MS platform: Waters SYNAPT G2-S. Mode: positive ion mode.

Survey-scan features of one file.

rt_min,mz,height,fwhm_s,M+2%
11.76,485.301,5.0e2,24,-
11.76,227.127,3.8e2,33,-
11.76,100.076,2.9e2,131,-
11.76,149.091,1.6e2,33,-
11.82,389.095,6.8e2,36,-
11.82,259.116,4.3e2,75,-
11.82,374.125,3.8e2,31,-
11.82,698.764,3.6e2,36,-
11.82,441.107,3.6e2,48,-
11.82,190.134,3.5e2,163,-
11.82,705.502,3.4e2,36,-
11.82,684.794,3.0e2,48,-
11.82,400.218,2.9e2,64,-
11.82,255.977,2.8e2,100,-
11.82,172.095,2.6e2,28,-
11.82,421.315,2.1e2,23,-
11.82,437.205,1.9e2,75,-
11.88,357.146,1.2e3,47,-
11.88,249.047,3.9e2,80,-
11.88,425.132,3.5e2,44,-
11.88,817.663,2.4e2,28,-
11.88,121.040,2.1e2,52,-
11.88,684.199,2.0e2,39,-
11.96,290.075,7.2e2,31,-
11.96,598.832,5.9e2,111,-
11.96,135.092,4.0e2,216,-
11.96,302.076,3.5e2,39,-
11.96,188.119,3.4e2,151,-
11.96,313.236,3.0e2,124,-
11.96,192.114,2.9e2,156,-
11.96,126.089,2.8e2,33,-
12.01,150.103,7.9e2,235,-
12.01,193.133,4.2e2,132,-
12.01,194.129,3.6e2,128,-
12.01,834.752,2.8e2,41,-
12.01,504.845,2.5e2,80,-
12.01,430.385,2.3e2,48,-
12.01,126.086,2.1e2,33,-
12.09,779.145,9.2e2,39,-
12.09,781.148,8.4e2,20,-
